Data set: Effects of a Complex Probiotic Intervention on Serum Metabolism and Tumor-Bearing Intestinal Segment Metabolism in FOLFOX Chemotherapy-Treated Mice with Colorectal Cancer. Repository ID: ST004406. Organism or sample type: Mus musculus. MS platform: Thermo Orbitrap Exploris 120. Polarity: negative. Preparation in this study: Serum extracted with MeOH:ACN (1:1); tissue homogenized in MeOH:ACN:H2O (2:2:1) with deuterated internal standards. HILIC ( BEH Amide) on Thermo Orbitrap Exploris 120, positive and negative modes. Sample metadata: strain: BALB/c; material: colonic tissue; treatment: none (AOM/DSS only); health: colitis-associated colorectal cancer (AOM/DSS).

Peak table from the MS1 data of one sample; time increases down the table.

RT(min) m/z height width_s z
1.19 870.676 1.3e5 9 -
1.19 500.985 1.2e5 4 -
1.19 891.009 1.1e5 6 -
1.19 1010.763 1.1e5 7 -
1.20 945.506 3.2e5 9 2
1.20 125.946 2.1e5 9 -
1.20 123.949 1.9e5 9 -
1.20 1104.516 1.4e5 3 -
1.20 731.332 1.2e5 5 -
1.20 106.922 1.2e5 4 -
1.20 976.682 1.2e5 6 -
1.22 1033.012 2.4e5 9 -
1.22 1078.514 2.2e5 7 -
1.22 1035.678 1.4e5 7 -
1.22 1080.014 1.3e5 6 -
1.22 1025.512 1.1e5 7 -
1.23 281.053 1.2e6 4 -
1.23 283.050 4.2e5 4 -
1.23 978.013 2.5e5 9 1
1.23 1018.008 2.3e5 9 -
1.23 1013.350 1.5e5 9 -
1.23 1104.017 1.3e5 7 -
1.23 890.007 1.2e5 6 -
1.23 1050.516 1.2e5 7 -
1.23 919.504 1.2e5 7 -
1.23 893.004 1.2e5 5 -
1.23 208.998 1.0e5 3 -
1.24 136.028 1.4e6 5 -
1.24 259.021 8.5e5 7 -
1.24 223.996 8.4e5 9 -
1.24 410.086 4.9e5 6 -
1.24 172.004 4.3e5 5 -
1.24 243.008 3.7e5 10 -
1.24 159.040 3.1e5 20 -
1.24 225.993 3.0e5 9 -
1.24 1016.011 2.9e5 9 -
1.24 926.341 2.3e5 9 -
1.24 1035.010 2.0e5 9 -
1.24 1034.344 1.9e5 9 -
1.24 839.501 1.8e5 9 -
1.24 1051.513 1.6e5 9 1
1.24 208.001 1.6e5 13 -
1.24 1032.348 1.5e5 8 -
1.24 229.047 1.5e5 3 -
1.24 943.759 1.5e5 6 2
1.24 1077.017 1.4e5 6 2
1.24 231.008 1.4e5 6 -
1.24 100.012 1.3e5 18 -
1.24 1050.351 1.2e5 3 -
1.25 92.025 5.6e5 5 -
1.25 943.509 3.2e5 8 -
1.25 1053.343 3.0e5 9 -
1.25 261.018 2.9e5 7 -
1.25 317.224 2.8e5 14 -
1.25 1017.342 2.3e5 8 -
1.25 942.511 2.3e5 8 -
1.25 1078.016 2.1e5 7 1
1.25 329.151 1.9e5 10 -
1.25 1105.515 1.6e5 6 -
1.25 977.347 1.6e5 8 -
1.25 946.254 1.5e5 7 2
1.25 1018.676 1.5e5 9 -
1.25 333.206 1.4e5 5 -
1.25 931.258 1.4e5 5 2
1.25 1011.263 1.4e5 6 2
1.25 174.001 1.3e5 5 -
1.25 984.004 1.2e5 9 -
1.27 979.344 3.3e5 10 -
1.27 836.506 2.3e5 10 -
1.27 927.008 1.7e5 10 -
1.27 363.208 1.4e5 11 -
1.27 835.506 1.4e5 8 -
1.27 947.504 1.3e5 7 -
1.28 339.208 3.6e5 9 -
1.28 223.976 3.1e5 5 -
1.28 167.016 2.3e5 3 -
1.29 129.996 1.7e6 2 -
1.29 236.092 9.7e5 6 -
1.29 135.036 6.1e5 5 -
1.29 130.889 3.2e5 8 -
1.29 303.011 1.7e5 7 -
1.29 206.042 1.6e5 5 -
1.29 83.013 1.5e5 17 -
1.29 315.208 1.4e5 14 -
1.30 255.047 1.7e6 2 -
1.30 71.014 1.5e6 7 -
1.30 295.049 1.1e6 2 1
1.30 340.079 1.0e6 7 -
1.30 282.085 9.5e5 3 -
1.30 597.302 9.0e5 5 1
1.30 75.008 8.2e5 12 -
1.30 311.023 8.2e5 2 -
1.30 96.922 8.0e5 9 -
1.30 140.986 7.4e5 9 -
1.30 225.006 6.3e5 3 -
1.30 131.071 6.3e5 3 -
1.30 321.093 5.9e5 3 -
1.30 329.189 5.5e5 4 -
1.30 112.895 4.8e5 5 -
1.30 205.028 4.7e5 10 -
1.30 147.029 4.0e5 39 -
1.30 155.910 3.9e5 6 -
1.30 198.026 3.6e5 5 -
1.30 342.076 3.6e5 11 -
1.30 816.529 3.5e5 5 1
1.30 769.534 3.4e5 9 -
1.30 146.866 3.4e5 4 -
1.30 199.001 3.4e5 9 -
1.30 844.559 3.3e5 7 -
1.30 128.892 3.2e5 9 -
1.30 144.869 3.2e5 4 -
1.30 198.017 3.1e5 11 -
1.30 132.900 3.1e5 9 -
1.30 157.908 2.9e5 8 -
1.30 85.029 2.9e5 35 -
1.30 248.034 2.9e5 7 -
1.30 284.082 2.8e5 3 -
1.30 145.014 2.7e5 31 -
1.30 750.541 2.6e5 15 1
1.30 748.525 2.6e5 11 -
1.30 313.131 2.2e5 3 -
1.30 112.015 2.1e5 40 -
1.30 415.178 2.1e5 4 -
1.30 266.043 2.1e5 11 -
1.30 366.012 1.9e5 3 -
1.30 218.081 1.7e5 4 -
1.30 215.032 1.7e5 17 -
1.30 393.226 1.6e5 3 -
1.30 164.839 1.5e5 11 -
1.30 132.886 1.5e5 6 -
1.30 162.842 1.4e5 11 -
1.30 387.192 1.4e5 6 -
1.30 367.210 1.3e5 7 -
1.30 242.014 1.3e5 7 -
1.30 160.025 1.3e5 24 -
1.30 200.998 1.3e5 6 -
1.30 167.834 1.2e5 11 -
1.30 231.027 1.2e5 7 -
1.30 200.014 1.2e5 5 -
1.30 351.216 1.1e5 4 -
1.31 137.986 1.6e6 24 -
1.31 189.003 1.3e6 8 -
1.31 389.208 1.2e6 7 1
1.31 300.073 1.2e6 10 1
1.31 288.921 1.2e6 4 -
1.31 286.924 1.1e6 4 -
1.31 304.895 1.0e6 5 -
1.31 302.898 9.9e5 3 -
1.31 476.276 9.2e5 29 1
1.31 191.019 8.9e5 15 -
1.31 182.929 8.5e5 11 1
1.31 135.970 8.1e5 19 -
1.31 208.028 7.7e5 22 -
1.31 329.084 7.7e5 4 -
1.31 367.044 7.7e5 3 -
1.31 183.015 6.6e5 17 -
1.31 432.222 6.5e5 8 -
1.31 266.921 6.0e5 5 -
1.31 257.067 5.4e5 10 -
1.31 161.008 4.8e5 7 -
1.31 250.947 4.4e5 6 -
1.31 794.541 4.3e5 5 -
1.31 150.886 3.9e5 5 -
1.31 163.840 3.9e5 9 -
1.31 152.883 3.8e5 7 -
1.31 722.510 3.7e5 11 1
1.31 224.067 3.6e5 12 -
1.31 465.098 3.5e5 3 -
1.31 267.072 3.4e5 5 -
1.31 295.111 3.3e5 5 -
1.31 766.541 2.9e5 14 -
1.31 315.001 2.9e5 7 -
1.31 171.888 2.6e5 11 -
1.31 740.523 2.4e5 16 -
1.31 796.548 2.3e5 13 -
1.31 82.954 2.1e5 28 -
1.31 762.503 2.0e5 15 -
1.31 569.271 1.9e5 6 -
1.31 700.526 1.8e5 17 -
1.31 692.521 1.7e5 6 -
1.31 820.557 1.7e5 9 -
1.31 211.108 1.7e5 11 -
1.31 243.001 1.5e5 16 -
1.31 738.506 1.4e5 17 -
1.31 335.113 1.3e5 3 -
1.31 772.527 1.2e5 8 -
1.31 228.977 1.1e5 5 -
1.32 135.920 1.2e6 17 -
1.32 121.943 9.6e5 17 -
1.32 73.029 8.6e5 40 -
1.32 154.036 6.4e5 33 -
1.32 135.894 5.8e5 13 -
1.32 137.917 4.8e5 15 -
1.32 367.098 4.7e5 50 -
1.32 413.055 3.3e5 6 -
1.32 115.003 2.9e5 33 -
1.32 96.969 2.6e5 11 -
1.32 211.000 2.6e5 23 -
1.32 207.952 2.4e5 16 -
1.32 746.510 2.4e5 12 -
